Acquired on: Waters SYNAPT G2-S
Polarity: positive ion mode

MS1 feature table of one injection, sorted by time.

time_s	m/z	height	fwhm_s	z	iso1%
1124	313.3210	4.9e2	251	-	-
1124	780.7027	4.5e2	114	-	-
1124	611.3576	4.5e2	21	-	-
1124	109.1019	4.0e2	28	-	-
1124	150.1125	3.9e2	40	-	-
1124	130.1597	3.2e2	44	-	-
1124	435.3659	3.1e2	33	-	-
1128	239.1502	7.5e2	28	-	-
1128	838.2421	6.8e2	85	-	-
1128	523.5978	4.2e2	64	-	-
1128	283.2655	4.0e2	57	-	-
1128	816.6375	4.0e2	122	-	-
1128	264.1947	3.3e2	25	-	-
1128	132.0562	3.2e2	53	-	-
1133	221.0845	9.3e2	78	-	-
1133	312.3620	5.9e2	57	-	-
1133	546.3984	5.0e2	35	-	-
1133	223.1801	4.5e2	69	-	-
1133	351.0980	4.5e2	40	-	-
1133	614.4810	4.3e2	33	-	-
1133	335.1668	4.2e2	72	-	-
1133	833.7318	4.1e2	40	-	-
1133	147.0664	3.3e2	60	-	-
1133	709.1296	3.1e2	17	-	-
1133	178.1440	3.0e2	28	-	-
1136	170.1651	6.5e2	105	-	-
1136	835.7499	6.1e2	134	-	-
1136	307.2009	5.4e2	134	-	-
1136	838.7674	4.7e2	134	-	-
1136	309.1894	4.7e2	65	-	-
1136	634.4484	3.3e2	37	-	-
1141	328.2095	7.2e2	170	-	-
1141	499.1505	6.8e2	142	-	-
1141	520.3301	6.6e2	179	-	-
1141	753.2345	5.6e2	109	-	-
1141	270.3153	4.5e2	182	-	-
1141	740.4623	4.3e2	138	-	-
1141	187.1253	3.6e2	65	-	-
1145	519.1381	9.0e2	100	-	-
1145	268.2648	8.8e2	28	-	-
1145	693.1743	7.7e2	94	-	-
1145	139.9151	6.3e2	150	-	-
1145	774.5974	4.9e2	20	-	-
1145	262.1804	4.6e2	82	-	-
1145	441.3232	4.5e2	33	-	-
1145	834.7568	4.5e2	60	-	-
1145	418.0344	3.4e2	62	-	-
1145	761.5694	3.0e2	45	-	-
1145	783.7217	2.9e2	20	-	-
1148	786.5925	9.2e2	28	1	41
1148	282.2057	3.8e2	90	-	-
1148	821.7301	3.7e2	45	-	-
1148	305.1871	3.3e2	93	-	-
1153	369.3795	5.9e2	45	-	-
1153	218.1076	5.1e2	130	-	-
1153	224.1644	5.0e2	154	-	-
1153	552.6328	4.3e2	69	-	-
1156	727.2332	7.4e2	45	-	-
1156	608.3888	5.8e2	37	-	-
1156	644.4916	5.2e2	158	-	-
1156	615.1819	4.2e2	17	-	-
1156	320.7150	4.1e2	77	-	-
1156	658.5151	3.1e2	60	-	-
1161	114.8935	9.3e2	130	-	-
1161	782.1420	8.0e2	44	-	-
1161	512.4145	7.5e2	98	-	-
1161	796.7401	6.1e2	105	-	-
1161	823.7543	5.3e2	85	-	-
1161	271.1517	4.9e2	150	-	-
1161	768.7051	4.3e2	48	-	-
1161	496.4186	4.1e2	20	-	-
1161	191.0561	4.1e2	28	-	-
1161	711.2076	4.1e2	110	-	-
1161	207.1475	3.8e2	20	-	-
1161	644.4547	3.7e2	32	-	-
1165	234.1855	8.2e2	40	-	-
1165	286.3129	5.2e2	32	-	-
1165	250.1916	4.5e2	45	-	-
1165	477.3037	4.4e2	37	-	-
1165	590.4266	3.8e2	57	-	-
1165	445.2901	3.1e2	28	-	-
1165	820.7465	2.7e2	32	-	-
1165	223.0269	2.6e2	25	-	-
1169	167.1543	7.9e2	37	-	-
1169	363.3072	7.8e2	62	-	-
1169	149.0828	4.7e2	48	-	-
1169	505.1023	4.5e2	85	-	-
1169	389.2492	4.0e2	33	-	-
1169	267.9939	3.2e2	20	-	-
1169	208.1333	2.3e2	45	-	-
1173	237.2327	9.3e2	373	-	-
1173	347.3135	5.1e2	105	-	-
1173	369.4278	4.1e2	60	-	-
1173	401.2663	3.9e2	73	-	-
1173	684.5663	3.7e2	28	-	-
1173	458.3494	2.9e2	28	-	-
1176	522.5942	7.8e2	137	-	-
1176	696.4346	4.5e2	97	-	-
1176	188.1278	4.1e2	57	-	-
1176	523.4705	3.5e2	82	-	-
1176	664.5103	3.3e2	40	-	-
1181	343.2947	5.9e2	228	-	-
1181	459.2801	4.0e2	28	-	-
1181	649.4234	3.2e2	24	-	-
1181	238.1970	2.7e2	37	-	-
1185	363.3098	6.8e2	68	-	-
1185	239.1473	6.1e2	81	-	-
1185	672.5198	3.6e2	64	-	-
1185	372.0648	3.2e2	57	-	-
1185	124.1125	3.1e2	61	-	-
1185	358.0676	3.0e2	53	-	-
1190	487.5051	1.1e3	170	-	-
1190	429.2356	6.7e2	53	-	-
1190	621.3883	3.9e2	70	-	-
1190	410.1865	3.6e2	24	-	-
1190	551.4962	3.6e2	40	-	-
1190	665.4545	3.2e2	68	-	-
1190	483.2206	3.0e2	65	-	-
1193	431.0860	4.6e2	28	-	-
1193	235.1795	4.0e2	73	-	-
1193	274.1675	3.8e2	40	-	-
1193	391.3428	3.6e2	37	-	-
1193	694.1765	3.4e2	28	-	-
1193	516.5386	3.3e2	40	-	-
1193	817.6651	2.8e2	28	-	-
1193	796.7182	2.7e2	28	-	-
1198	786.5973	6.8e2	90	-	-
1198	207.1853	5.1e2	32	-	-
1198	319.2827	4.4e2	68	-	-
1198	504.1076	3.8e2	65	-	-
1198	125.0826	3.5e2	52	-	-
1198	584.4764	2.5e2	24	-	-
1201	804.2505	8.8e2	57	-	-
1201	823.7448	5.2e2	32	-	-
1201	523.5984	4.6e2	73	-	-
1201	351.0989	4.4e2	45	-	-
1201	628.4963	4.0e2	48	-	-
1201	320.2947	3.5e2	88	-	-
1201	496.4206	3.5e2	40	-	-
1201	795.7258	3.4e2	70	-	-
1201	634.4436	3.3e2	45	-	-
1201	101.0595	3.2e2	68	-	-
1201	658.5028	2.9e2	32	-	-
1205	664.4589	1.0e3	48	-	-
1205	374.3407	5.2e2	162	-	-
1205	388.2535	5.0e2	137	-	-
1205	343.2929	4.8e2	17	-	-
1205	632.1120	4.3e2	45	-	-
1205	213.2403	3.5e2	72	-	-
1205	381.2505	3.3e2	61	-	-
1205	335.1253	3.3e2	68	-	-
1205	423.2408	3.0e2	40	-	-
1205	323.1296	2.6e2	24	-	-
1210	227.2006	6.6e2	85	-	-
1210	129.1027	6.1e2	45	-	-
1210	476.3032	6.0e2	105	-	-
1210	836.7551	5.2e2	80	-	-
1210	315.1783	4.2e2	105	-	-
1210	822.7388	3.5e2	25	-	-
1210	540.4464	3.4e2	40	-	-
1213	111.0919	6.6e2	93	-	-
1213	848.7725	5.3e2	28	-	-
1213	461.1956	4.0e2	78	-	-
1213	268.9781	3.7e2	24	-	-
1213	154.1231	3.6e2	90	-	-
1213	345.1652	3.4e2	37	-	-
1213	237.0791	3.1e2	28	-	-
1213	728.5868	2.9e2	80	-	-
1213	605.4009	2.7e2	28	-	-
1213	173.0791	2.6e2	40	-	-
1213	744.5547	2.5e2	37	-	-
1218	804.2413	1.3e3	113	-	-
1218	728.2172	6.9e2	24	-	-
1218	707.1377	5.6e2	48	-	-
1218	373.2190	4.7e2	203	-	-
1218	191.0554	4.0e2	48	-	-
1218	359.2381	3.7e2	24	-	-
1218	707.1146	3.6e2	33	-	-
1218	322.1341	3.4e2	78	-	-
1218	786.5854	3.3e2	33	-	-
1218	811.7497	3.0e2	37	-	-
1218	577.1228	2.9e2	37	-	-
1218	520.1346	2.9e2	25	-	-
1218	389.2511	2.6e2	50	-	-
1221	252.1704	6.0e2	68	-	-
1221	292.1878	3.9e2	45	-	-
1221	220.1703	3.6e2	60	-	-
1221	788.8922	2.7e2	20	-	-
1226	134.0704	3.4e2	44	-	-
1226	696.4321	3.4e2	40	-	-
1226	371.3242	3.1e2	57	-	-
1226	335.3398	2.5e2	40	-	-
1230	727.2330	1.0e3	52	-	-
1230	824.7585	6.0e2	77	-	-
1230	198.9904	5.1e2	93	-	-
1230	539.1577	3.7e2	64	-	-
1230	210.1742	3.4e2	48	-	-
1230	274.1697	3.1e2	32	-	-
1230	516.5379	3.0e2	15	-	-
1230	694.1815	3.0e2	37	-	-
1230	427.3864	2.5e2	28	-	-
1230	319.1135	2.0e2	23	-	-
1233	727.2131	7.8e2	48	-	-
1233	195.1603	5.3e2	45	-	-
1233	837.2194	5.2e2	37	-	-
1233	170.1384	4.4e2	32	-	-
1233	104.1073	4.4e2	80	-	-
1233	230.1520	3.6e2	57	-	-
1238	468.3940	3.6e2	33	-	-
1238	837.7606	3.4e2	81	-	-
1238	451.3582	2.7e2	37	-	-
1238	405.2252	2.7e2	40	-	-
1238	399.3571	2.1e2	45	-	-
1241	306.3022	6.2e2	37	-	-
1241	635.4091	3.5e2	32	-	-
1241	424.3605	3.3e2	142	-	-
1241	849.4394	3.1e2	73	-	-
1246	155.0875	6.3e2	93	-	-
1246	615.1768	5.4e2	48	-	-
1246	499.1493	5.0e2	72	-	-
1246	298.3462	2.7e2	41	-	-
1250	117.1139	7.7e2	40	-	-
1250	665.4207	4.9e2	90	-	-
1250	523.3020	4.4e2	61	-	-
1250	810.7568	4.4e2	40	-	-
1250	823.7394	3.2e2	40	-	-
1254	781.1319	3.7e2	33	-	-
1254	318.2767	3.4e2	57	-	-
1254	502.3705	3.2e2	60	-	-
1254	482.4039	3.0e2	25	-	-
1258	693.4516	5.7e2	48	-	-
1258	585.2858	5.3e2	137	-	-
1258	794.7194	3.7e2	81	-	-
1258	379.1915	3.5e2	105	-	-
1261	453.2072	1.1e3	105	1	27
1261	752.2236	8.9e2	20	-	-
1261	349.1855	4.2e2	25	-	-
1261	825.7601	3.5e2	68	-	-
1261	237.1620	2.2e2	32	-	-
1266	805.2403	6.3e2	153	-	-
1266	533.3398	6.2e2	40	-	-
1266	371.2293	5.8e2	45	-	-
1266	371.1011	4.7e2	186	-	-
1266	315.1791	4.1e2	28	-	-
1266	457.2742	4.1e2	25	-	-
1266	729.2216	4.0e2	142	-	-
1266	685.4370	3.9e2	41	-	-
1266	723.5207	3.5e2	37	-	-
1266	673.3361	3.5e2	53	-	-
1266	483.1798	3.2e2	24	-	-
1266	381.1088	3.1e2	52	-	-
1266	824.7736	3.1e2	53	-	-
1266	570.5998	2.9e2	32	-	-
1266	805.4102	2.1e2	28	-	-
1270	701.4080	5.0e2	109	-	-
1270	389.3955	3.5e2	24	-	-
1270	210.1738	3.4e2	41	-	-
1270	768.7037	3.1e2	40	-	-
1270	811.7606	2.4e2	35	-	-
1274	761.3899	4.1e2	93	-	-
1274	224.1657	4.1e2	73	-	-
1274	335.1225	3.7e2	45	-	-
1274	267.9962	3.6e2	25	-	-
1274	389.2495	3.3e2	21	-	-
1274	753.4674	3.0e2	40	-	-
1278	134.1177	8.4e2	57	-	-
1278	283.0476	4.7e2	15	-	-
1278	564.3557	4.0e2	25	-	-
1278	590.4222	3.5e2	57	-	-
1278	181.1584	3.1e2	57	-	-
1278	223.0637	3.0e2	41	-	-
1278	233.1636	2.5e2	35	-	-
1283	781.1561	9.1e2	61	-	-
1283	417.0336	6.9e2	48	-	-
1283	849.7640	4.0e2	110	-	-
1283	822.7382	3.6e2	48	-	-
1283	287.1245	3.5e2	32	-	-
1283	307.2042	3.2e2	33	-	-
1283	746.5585	3.1e2	24	-	-
1283	170.1654	2.6e2	33	-	-
1286	723.5086	6.9e2	52	-	-
1286	101.0601	4.3e2	105	-	-
1286	401.2630	3.6e2	80	-	-
1286	540.4441	3.5e2	80	-	-
1286	372.0626	2.9e2	32	-	-
1286	441.3189	2.7e2	68	-	-
1290	429.0890	9.5e2	33	-	-
1290	214.2491	4.9e2	57	-	-
1290	831.6827	3.8e2	57	-	-
1290	237.0790	2.9e2	68	-	-
1290	496.4154	2.6e2	40	-	-
1294	322.2120	4.8e2	120	-	-
1294	753.2345	4.2e2	125	-	-
1294	527.2458	3.9e2	117	-	-
1294	250.1920	3.8e2	40	-	-
1294	170.1286	3.7e2	170	-	-
1294	516.5369	3.6e2	48	-	-
1294	551.5005	3.1e2	37	-	-
1294	838.7735	3.0e2	33	-	-
1294	409.2773	3.0e2	37	-	-
1294	325.2099	3.0e2	48	-	-
1294	658.5127	3.0e2	45	-	-
1298	489.3140	6.1e2	57	-	-
1298	836.7569	5.4e2	65	-	-
1298	483.1748	5.1e2	28	-	-
1298	230.1503	3.9e2	45	-	-
1298	381.2497	3.5e2	65	-	-
1303	218.1081	4.9e2	93	-	-
1303	227.2020	3.7e2	53	-	-
1306	369.3838	7.5e2	65	-	-
1306	445.2902	5.0e2	80	-	-
1306	241.2754	5.0e2	40	-	-
1306	476.3042	4.8e2	125	-	-
1306	129.1029	3.5e2	117	-	-
1306	324.9845	3.4e2	20	-	-
1306	349.3270	3.4e2	50	-	-
1306	135.0804	2.9e2	24	-	-
1306	319.2829	2.8e2	45	-	-
1311	621.3960	5.8e2	20	-	-
1311	259.2816	5.1e2	45	-	-
1311	212.1642	4.9e2	25	-	-
1311	296.2948	4.8e2	73	-	-
1311	401.2681	4.5e2	25	-	-
1311	533.3454	4.5e2	93	-	-
1311	552.6321	4.1e2	121	-	-
1311	679.4389	3.2e2	48	-	-
1311	482.4025	3.0e2	40	-	-
1314	810.7475	6.2e2	70	-	-
1314	347.3126	4.9e2	235	-	-
1314	709.1249	4.6e2	80	-	-
1314	311.2032	4.3e2	175	-	-
1314	191.0555	3.7e2	65	-	-
1314	274.1726	2.8e2	64	-	-
1314	454.2145	2.5e2	28	-	-
1318	328.2098	4.5e2	68	-	-
1318	332.2108	3.1e2	48	-	-
1318	323.1295	2.6e2	32	-	-
1323	282.0548	1.0e3	37	-	-
1323	728.2327	5.6e2	44	-	-
1323	381.1108	5.5e2	65	-	-
1323	523.3013	4.1e2	142	-	-
1323	409.2712	3.9e2	61	-	-
1323	319.1139	3.8e2	45	-	-
1323	283.2626	3.5e2	33	-	-
1323	526.4294	3.3e2	35	-	-
1323	400.9837	3.0e2	37	-	-
1323	705.5079	2.9e2	28	-	-
1323	823.7598	2.8e2	33	-	-
1323	290.1738	2.8e2	28	-	-
1323	458.3454	2.5e2	48	-	-
1326	366.1577	6.3e2	100	-	-
1326	631.1100	5.3e2	53	-	-
1326	283.0504	5.2e2	48	-	-
1326	228.1009	4.0e2	25	-	-
1326	838.7741	3.5e2	40	-	-
1326	709.4483	2.9e2	45	-	-
1326	223.1814	2.8e2	37	-	-
1331	331.2080	1.3e3	231	-	-
1331	142.0352	1.1e3	195	-	-
1331	725.2149	7.0e2	40	-	-
1331	225.1972	6.4e2	52	-	-
1331	838.2306	6.2e2	77	-	-
1331	707.1449	4.4e2	37	-	-
1331	119.0897	3.9e2	70	-	-
1331	309.1889	3.2e2	37	-	-
1331	224.0589	3.1e2	37	-	-
1331	297.0442	3.0e2	32	-	-
1331	788.6017	2.9e2	28	-	-
1331	451.3615	2.5e2	45	-	-
1335	125.0255	6.5e2	68	-	-
1335	226.1430	4.1e2	68	-	-
1335	459.2779	4.1e2	52	-	-
1335	213.2406	3.5e2	93	-	-
1335	367.1561	3.4e2	25	-	-
1335	846.7522	3.2e2	48	-	-
1335	591.3831	3.1e2	41	-	-
1335	803.6522	3.0e2	37	-	-
1335	831.6753	2.8e2	41	-	-
1335	195.1128	2.5e2	44	-	-
1339	764.2132	5.6e2	60	-	-
1339	271.1510	5.3e2	126	-	-
1339	324.9852	4.1e2	97	-	-
1339	673.3386	3.9e2	68	-	-
1339	843.6757	3.8e2	37	-	-
1339	318.2782	3.2e2	48	-	-
1343	323.1968	6.6e2	40	-	-
1343	395.1661	6.0e2	77	-	-
1343	416.0319	5.2e2	32	-	-
1343	149.0451	5.2e2	150	-	-
1343	504.1053	4.7e2	125	-	-
1343	173.0791	4.6e2	182	-	-
1343	761.3951	3.4e2	28	-	-
1343	224.1741	3.3e2	48	-	-
1343	124.1124	3.0e2	20	-	-
1343	437.2327	2.3e2	40	-	-
1346	417.0332	7.9e2	20	-	-
1346	621.3912	5.6e2	20	-	-
1346	782.7193	4.8e2	122	-	-
1346	233.1627	4.3e2	97	-	-
1346	376.3553	4.0e2	175	-	-
